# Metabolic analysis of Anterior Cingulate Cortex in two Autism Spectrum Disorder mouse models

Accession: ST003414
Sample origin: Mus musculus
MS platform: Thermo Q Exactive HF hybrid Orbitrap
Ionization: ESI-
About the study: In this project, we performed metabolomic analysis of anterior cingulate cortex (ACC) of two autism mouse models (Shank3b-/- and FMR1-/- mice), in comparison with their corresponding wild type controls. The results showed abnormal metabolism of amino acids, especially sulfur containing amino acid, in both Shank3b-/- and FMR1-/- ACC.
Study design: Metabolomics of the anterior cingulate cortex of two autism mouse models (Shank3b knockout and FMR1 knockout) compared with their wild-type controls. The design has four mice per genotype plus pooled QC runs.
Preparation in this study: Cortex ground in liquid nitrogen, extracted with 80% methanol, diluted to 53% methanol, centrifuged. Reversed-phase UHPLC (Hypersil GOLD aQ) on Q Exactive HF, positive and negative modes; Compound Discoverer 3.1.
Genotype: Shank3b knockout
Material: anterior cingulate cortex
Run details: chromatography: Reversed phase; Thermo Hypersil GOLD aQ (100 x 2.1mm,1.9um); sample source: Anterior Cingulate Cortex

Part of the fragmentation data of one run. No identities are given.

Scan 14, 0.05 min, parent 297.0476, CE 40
m_z: [297.0467, 149.0099, 264.9865, 78.0476, 70.9784]
int: [100, 59, 29, 18, 17]

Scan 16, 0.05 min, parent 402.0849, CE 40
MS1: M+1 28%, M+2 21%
m_z: [302.2984, 185.9255, 338.1317, 180.8399, 111.8791, 307.3246, 129.9124]
int: [100, 43, 42, 39, 36, 35, 34]

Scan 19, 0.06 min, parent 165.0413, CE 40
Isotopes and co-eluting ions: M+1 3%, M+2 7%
m_z: [149.0100, 165.0411, 74.9909, 91.0220]
int: [100, 15, 11, 8]

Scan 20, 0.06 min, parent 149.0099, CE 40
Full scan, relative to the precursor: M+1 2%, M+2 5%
m_z: [149.0100, 74.9911, 55.2107, 81.7465, 66.0928, 127.1726]
int: [100, 23, 20, 20, 19, 19]

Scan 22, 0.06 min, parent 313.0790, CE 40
m_z: [91.0224, 307.1579, 84.9267, 63.9590, 58.0771]
int: [100, 41, 37, 37, 37]

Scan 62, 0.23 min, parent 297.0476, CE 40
m_z: [297.0487, 149.0101, 264.9856, 149.0215]
int: [100, 74, 37, 14]

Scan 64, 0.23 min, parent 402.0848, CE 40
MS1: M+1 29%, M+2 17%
m_z: [263.2813, 195.8779, 258.1042, 117.0169, 139.0614, 77.0207]
int: [100, 91, 84, 83, 80, 73]

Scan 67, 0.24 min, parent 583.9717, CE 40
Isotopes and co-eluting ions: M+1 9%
m_z: [302.3021, 72.9531, 98.9660, 79.0422]
int: [100, 72, 71, 68]

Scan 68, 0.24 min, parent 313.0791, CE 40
m_z: [91.0224, 79.6264, 216.2807, 74.3092]
int: [100, 89, 81, 75]

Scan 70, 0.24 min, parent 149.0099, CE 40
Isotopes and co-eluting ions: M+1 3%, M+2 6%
m_z: [149.0103, 74.9909, 112.8045, 73.9775]
int: [100, 33, 26, 21]

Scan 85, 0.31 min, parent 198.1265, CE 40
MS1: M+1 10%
m_z: [156.8956, 166.8922, 198.1268, 139.1265, 63.9053]
int: [100, 13, 12, 11, 10]

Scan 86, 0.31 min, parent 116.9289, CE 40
m_z: [116.9289, 99.9262, 109.1904, 50.2501, 65.6921, 83.4236, 88.4550, 80.7475, 77.3906]
int: [100, 50, 32, 32, 32, 31, 31, 31, 29]

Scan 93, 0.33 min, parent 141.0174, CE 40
m_z: [135.5675, 96.7268, 85.0532, 100.5305, 75.5225, 111.3889, 95.2603]
int: [100, 90, 83, 83, 73, 73, 70]

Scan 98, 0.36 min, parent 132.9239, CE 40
m_z: [59.2354, 114.1847]
int: [100, 91]

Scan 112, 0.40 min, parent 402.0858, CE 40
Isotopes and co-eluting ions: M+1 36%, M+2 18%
m_z: [302.2812, 302.3146, 149.1227, 159.9182, 96.0216]
int: [100, 44, 44, 41, 41]

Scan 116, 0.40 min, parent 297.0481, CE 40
m_z: [297.0483, 149.0099, 264.9865, 251.3164, 209.8121, 281.1714, 151.1250, 50.9207]
int: [100, 68, 29, 16, 14, 14, 13, 12]

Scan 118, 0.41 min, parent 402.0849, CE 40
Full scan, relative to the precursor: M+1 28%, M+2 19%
m_z: [137.8677, 95.2673, 60.7331, 76.3301, 378.3033, 53.2470]
int: [100, 99, 95, 94, 87, 79]

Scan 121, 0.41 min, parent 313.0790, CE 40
m_z: [221.4250, 150.8588, 172.7830, 50.7641, 202.4820, 53.2925]
int: [100, 96, 89, 85, 84, 75]

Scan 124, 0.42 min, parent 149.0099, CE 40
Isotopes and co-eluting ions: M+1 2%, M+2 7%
m_z: [149.0101, 127.6365, 116.5855, 55.6654]
int: [100, 30, 28, 25]

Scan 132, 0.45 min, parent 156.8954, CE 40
m_z: [97.0662, 129.9026]
int: [100, 58]

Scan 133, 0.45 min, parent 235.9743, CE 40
m_z: [108.0599, 131.3087, 194.3779, 77.7396, 185.6474, 51.8598, 63.6171, 59.4909, 71.2162]
int: [100, 96, 92, 91, 90, 88, 87, 85, 83]

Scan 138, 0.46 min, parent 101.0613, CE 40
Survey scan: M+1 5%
m_z: [101.0611, 73.0650]
int: [100, 5]

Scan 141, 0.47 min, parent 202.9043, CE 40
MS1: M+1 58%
m_z: [61.1650, 88.6000, 88.8024, 88.7412, 111.5886, 140.5075]
int: [100, 89, 88, 86, 81, 76]

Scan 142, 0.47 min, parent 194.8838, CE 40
m_z: [109.2761, 192.5842, 159.3857, 90.2152, 126.1007, 80.8792, 83.6718, 90.1403]
int: [100, 92, 88, 83, 81, 77, 76, 70]

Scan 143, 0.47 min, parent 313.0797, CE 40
m_z: [81.4228, 144.5467, 105.5609, 59.9433, 137.7941]
int: [100, 97, 87, 83, 83]

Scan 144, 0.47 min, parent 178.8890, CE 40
m_z: [108.5336, 134.6201, 51.3033]
int: [100, 93, 92]

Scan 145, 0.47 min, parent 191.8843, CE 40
m_z: [54.8350, 101.1420, 129.5136, 109.4975, 111.0828, 54.6183]
int: [100, 100, 100, 99, 96, 85]

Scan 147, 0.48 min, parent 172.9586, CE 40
m_z: [87.9450, 73.2176, 57.7444, 62.4398, 93.6686]
int: [100, 86, 78, 75, 75]

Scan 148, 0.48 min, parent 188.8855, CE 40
m_z: [58.0514, 50.2715, 66.0186, 75.2547, 84.3281, 138.5913]
int: [100, 98, 97, 95, 92, 91]

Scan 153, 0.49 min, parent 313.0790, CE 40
m_z: [91.0224, 302.2890, 272.8304, 149.0991]
int: [100, 66, 47, 39]

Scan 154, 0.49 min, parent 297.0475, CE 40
m_z: [297.0477, 149.0097, 264.9839, 281.0163, 149.1401, 255.2178, 195.2075, 82.0356, 150.1763]
int: [100, 66, 26, 15, 11, 10, 10, 10, 9]

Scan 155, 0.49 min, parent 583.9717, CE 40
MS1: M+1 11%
m_z: [196.6408, 63.4056, 175.1189, 358.5859, 81.9517]
int: [100, 86, 72, 72, 64]

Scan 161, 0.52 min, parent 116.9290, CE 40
m_z: [116.9289, 99.9261, 100.9263]
int: [100, 48, 4]

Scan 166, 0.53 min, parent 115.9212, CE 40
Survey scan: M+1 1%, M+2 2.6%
m_z: [115.9210, 99.9261, 100.9263]
int: [100, 43, 1]

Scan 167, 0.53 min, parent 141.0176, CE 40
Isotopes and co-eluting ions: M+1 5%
m_z: [59.0140, 74.0862, 50.7360]
int: [100, 2, 2]

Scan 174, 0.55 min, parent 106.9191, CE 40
m_z: [106.9188, 89.9261, 90.9238, 67.0645]
int: [100, 29, 19, 4]

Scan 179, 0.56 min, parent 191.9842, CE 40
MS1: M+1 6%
m_z: [59.0140, 107.9266, 90.9239, 150.9354, 149.9380, 191.9850, 91.9319]
int: [100, 7, 3, 2, 2, 2, 1]

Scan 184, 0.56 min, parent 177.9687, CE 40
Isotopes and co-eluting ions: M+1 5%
m_z: [59.0140, 90.9239, 91.9317, 91.9215, 151.9531, 108.9245, 150.9351, 92.9292, 177.9686, 133.9424]
int: [100, 4, 2, 2, 2, 2, 2, 1, 1, 1]

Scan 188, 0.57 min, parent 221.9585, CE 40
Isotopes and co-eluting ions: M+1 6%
m_z: [59.0141, 177.9685, 151.9534, 168.9349]
int: [100, 54, 7, 6]

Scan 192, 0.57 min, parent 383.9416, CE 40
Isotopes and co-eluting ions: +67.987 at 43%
m_z: [59.0141, 235.9744, 207.9798, 193.9641, 302.2917, 177.9687, 234.9762, 143.1683]
int: [100, 50, 23, 17, 13, 10, 9, 5]

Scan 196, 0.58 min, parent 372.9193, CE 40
m_z: [59.0141, 236.9724, 61.9885, 193.9633, 330.9103, 235.9748, 60.0173, 234.9753, 194.9626, 353.1970, 188.7956, 115.9217, 118.1604]
int: [100, 22, 16, 11, 10, 8, 7, 6, 6, 4, 3, 3, 3]

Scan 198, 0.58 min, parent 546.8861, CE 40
m_z: [302.2899, 59.0140, 400.2169, 129.9071, 96.9257, 76.0588]
int: [100, 43, 36, 33, 29, 27]

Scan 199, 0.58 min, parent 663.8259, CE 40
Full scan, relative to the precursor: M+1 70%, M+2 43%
m_z: [302.2965, 328.9136, 149.1387, 52.2335, 59.6544, 83.8568, 66.1119]
int: [100, 44, 42, 38, 37, 35, 33]

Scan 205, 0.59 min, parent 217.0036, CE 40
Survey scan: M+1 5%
m_z: [59.0141, 199.8517, 174.9929, 217.0038, 116.9292]
int: [100, 31, 23, 23, 17]

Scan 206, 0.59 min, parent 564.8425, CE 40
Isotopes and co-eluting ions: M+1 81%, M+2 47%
m_z: [302.2924, 114.1759, 266.3542, 192.1049, 55.1949, 61.9543, 108.8302, 50.1403]
int: [100, 68, 64, 61, 58, 57, 49, 48]

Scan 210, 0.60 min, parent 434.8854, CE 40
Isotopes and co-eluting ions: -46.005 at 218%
m_z: [302.2775, 396.3815, 279.2623, 73.0748]
int: [100, 83, 80, 72]

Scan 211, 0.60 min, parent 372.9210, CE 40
m_z: [59.0140, 236.9738, 61.9886, 193.9642, 330.9142, 234.9771, 235.9749, 238.9686, 60.0175, 302.2941, 194.9626]
int: [100, 25, 14, 13, 11, 10, 9, 8, 8, 7, 7]

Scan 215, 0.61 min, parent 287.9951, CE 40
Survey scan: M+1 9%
m_z: [59.0141, 280.1555, 57.9745, 73.0693]
int: [100, 17, 15, 14]

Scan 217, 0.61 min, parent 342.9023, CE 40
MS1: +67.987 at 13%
m_z: [302.2827, 51.0421, 59.8932, 234.2080, 59.0139, 79.1066]
int: [100, 60, 57, 52, 51, 48]

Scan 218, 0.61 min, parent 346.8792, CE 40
m_z: [302.2963, 346.8763, 110.1263, 132.1554, 188.9132]
int: [100, 51, 50, 44, 41]

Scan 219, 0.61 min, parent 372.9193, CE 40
m_z: [59.0140, 236.9742, 193.9635, 61.9885, 330.9117, 234.9764, 302.2737, 117.9926, 242.9603, 60.0176, 55.9142, 198.1476]
int: [100, 20, 15, 11, 10, 8, 7, 6, 6, 6, 6, 6]

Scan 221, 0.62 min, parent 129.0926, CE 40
m_z: [129.0928, 96.4062, 77.6903]
int: [100, 62, 57]

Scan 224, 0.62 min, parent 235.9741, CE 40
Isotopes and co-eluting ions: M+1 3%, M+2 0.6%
m_z: [59.0140, 191.9845, 235.9739, 208.9507, 60.0175]
int: [100, 8, 5, 3, 2]

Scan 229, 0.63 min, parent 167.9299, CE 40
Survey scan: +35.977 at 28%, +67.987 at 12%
m_z: [167.9298, 101.1370, 159.0713, 145.1585]
int: [100, 40, 39, 37]

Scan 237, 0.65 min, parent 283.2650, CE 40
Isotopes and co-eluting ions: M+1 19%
m_z: [283.2650, 70.8154]
int: [100, 1]

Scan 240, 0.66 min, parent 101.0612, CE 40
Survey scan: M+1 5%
m_z: [101.0611, 68.9982]
int: [100, 2]

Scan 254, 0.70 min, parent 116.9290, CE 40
m_z: [116.9289, 99.9262, 100.9263]
int: [100, 32, 1]

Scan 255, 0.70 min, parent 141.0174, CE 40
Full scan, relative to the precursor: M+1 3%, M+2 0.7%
m_z: [59.0140, 137.0204, 84.9659, 112.8444]
int: [100, 12, 10, 9]

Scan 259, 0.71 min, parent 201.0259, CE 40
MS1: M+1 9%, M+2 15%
m_z: [59.0141, 201.0263, 158.8940, 159.8946, 157.0360, 112.8683]
int: [100, 14, 8, 8, 5, 2]

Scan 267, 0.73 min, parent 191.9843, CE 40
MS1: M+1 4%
m_z: [59.0140, 107.9266, 150.9348, 90.9238, 149.9363, 58.0804]
int: [100, 5, 3, 2, 2, 2]

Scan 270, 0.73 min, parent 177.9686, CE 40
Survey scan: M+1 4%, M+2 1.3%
m_z: [59.0140, 90.9239, 91.9317, 151.9532, 177.9683, 91.9217, 131.9633]
int: [100, 4, 3, 2, 2, 2, 1]

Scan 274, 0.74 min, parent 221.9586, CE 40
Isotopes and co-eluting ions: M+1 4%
m_z: [59.0141, 177.9686, 166.4313, 58.9482, 70.2814, 211.5520]
int: [100, 65, 9, 8, 7, 7]

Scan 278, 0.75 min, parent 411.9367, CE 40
m_z: [59.0140, 235.9739, 234.9765, 302.3062, 240.1880]
int: [100, 52, 21, 16, 11]

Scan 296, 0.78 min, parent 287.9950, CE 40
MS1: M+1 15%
m_z: [59.0140, 52.6756, 83.2083, 89.7422, 235.1685, 107.0665, 182.2404, 64.6884, 183.6990, 74.8424]
int: [100, 16, 15, 15, 14, 14, 14, 13, 13, 13]

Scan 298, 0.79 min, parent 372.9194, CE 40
m_z: [59.0140, 236.9731, 330.9143, 286.3462, 193.9633, 59.0168, 229.8184, 67.9637]
int: [100, 27, 19, 18, 18, 16, 14, 14]

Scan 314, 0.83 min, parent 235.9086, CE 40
m_z: [59.0140, 191.9846, 208.9510, 60.0174]
int: [100, 8, 3, 2]

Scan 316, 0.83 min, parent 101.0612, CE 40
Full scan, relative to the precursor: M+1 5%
m_z: [101.0611, 68.9984]
int: [100, 4]

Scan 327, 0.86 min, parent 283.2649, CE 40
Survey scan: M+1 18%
m_z: [283.2651, 283.3425, 283.1664]
int: [100, 1, 1]

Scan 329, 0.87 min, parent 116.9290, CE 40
m_z: [116.9289, 99.9262, 100.9262]
int: [100, 33, 1]

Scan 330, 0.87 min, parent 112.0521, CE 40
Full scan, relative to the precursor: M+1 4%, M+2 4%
m_z: [112.0520, 60.5568, 72.9823, 70.9722, 67.5935, 56.2301]
int: [100, 2, 2, 2, 2, 2]

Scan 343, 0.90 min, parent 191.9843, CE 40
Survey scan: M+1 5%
m_z: [59.0140, 107.9265, 90.9236, 149.9382, 159.8944, 147.9934]
int: [100, 5, 2, 2, 2, 1]

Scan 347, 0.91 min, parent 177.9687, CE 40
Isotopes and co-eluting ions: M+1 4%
m_z: [59.0141, 90.9237, 91.9317, 151.9531, 177.9690, 91.9215, 108.9245, 150.9346]
int: [100, 3, 3, 2, 2, 1, 1, 1]

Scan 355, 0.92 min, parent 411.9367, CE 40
m_z: [59.0140, 235.9741, 234.9765, 120.8523, 146.9206, 407.3342, 184.8102, 376.9659]
int: [100, 60, 16, 13, 12, 11, 10, 10]

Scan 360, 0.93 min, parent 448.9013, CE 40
m_z: [406.8883, 133.8333, 346.8700, 392.7510, 350.7831, 214.7517]
int: [100, 87, 84, 81, 77, 70]

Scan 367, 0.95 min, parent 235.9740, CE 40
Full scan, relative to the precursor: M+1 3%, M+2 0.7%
m_z: [59.0140, 191.9846, 235.9739, 208.9510, 60.0174]
int: [100, 8, 5, 3, 2]

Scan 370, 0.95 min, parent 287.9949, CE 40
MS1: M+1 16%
m_z: [59.0139, 64.9382, 120.0428, 184.8374]
int: [100, 11, 11, 11]

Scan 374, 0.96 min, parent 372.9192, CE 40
m_z: [59.0141, 193.9647, 289.7939, 228.1282]
int: [100, 18, 14, 14]

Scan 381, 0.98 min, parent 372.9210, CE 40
m_z: [59.0140, 236.9732, 302.2915, 174.9354, 193.9642, 53.0098]
int: [100, 29, 22, 21, 20, 17]

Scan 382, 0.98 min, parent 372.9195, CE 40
m_z: [59.0140, 330.9104, 189.2007, 141.1123, 149.9220]
int: [100, 16, 15, 15, 14]

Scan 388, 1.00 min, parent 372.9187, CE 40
m_z: [59.0141, 101.1398, 349.3277, 61.9878]
int: [100, 22, 17, 15]

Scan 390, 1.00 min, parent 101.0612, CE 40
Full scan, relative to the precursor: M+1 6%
m_z: [101.0611, 99.9261, 100.9262, 100.9333]
int: [100, 7, 7, 4]

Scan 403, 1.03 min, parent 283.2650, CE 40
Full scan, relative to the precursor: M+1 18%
m_z: [283.2650, 70.8154]
int: [100, 1]

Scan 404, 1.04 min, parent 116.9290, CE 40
m_z: [116.9288, 99.9261, 100.9263]
int: [100, 34, 1]

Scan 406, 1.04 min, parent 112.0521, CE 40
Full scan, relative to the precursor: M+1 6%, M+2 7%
m_z: [112.0520, 53.8181]
int: [100, 2]

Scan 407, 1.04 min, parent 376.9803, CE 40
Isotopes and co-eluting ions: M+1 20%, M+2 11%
m_z: [272.9723, 59.0140, 98.0244, 149.1241]
int: [100, 71, 54, 50]

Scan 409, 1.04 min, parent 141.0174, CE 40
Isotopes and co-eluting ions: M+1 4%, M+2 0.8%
m_z: [59.0140, 54.0728, 126.8409]
int: [100, 11, 9]

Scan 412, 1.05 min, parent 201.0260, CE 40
m_z: [59.0141, 201.0258, 158.8938, 157.0363, 99.9263, 159.0161, 159.8948, 125.0974, 62.0001]
int: [100, 13, 6, 5, 3, 3, 3, 2, 2]

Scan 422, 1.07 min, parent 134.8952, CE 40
m_z: [134.8951, 92.9291, 99.9261]
int: [100, 7, 5]

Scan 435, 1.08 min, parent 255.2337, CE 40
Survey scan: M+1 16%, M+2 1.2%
m_z: [255.2338, 63.8081]
int: [100, 1]

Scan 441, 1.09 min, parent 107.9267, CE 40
m_z: [90.9239, 107.9266, 91.9214, 101.1412]
int: [100, 33, 12, 5]

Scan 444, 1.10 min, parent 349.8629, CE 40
m_z: [248.2285, 167.3095, 60.0664, 253.4976, 50.2827, 256.3199, 95.4447, 101.6192]
int: [100, 98, 93, 90, 90, 88, 84, 79]
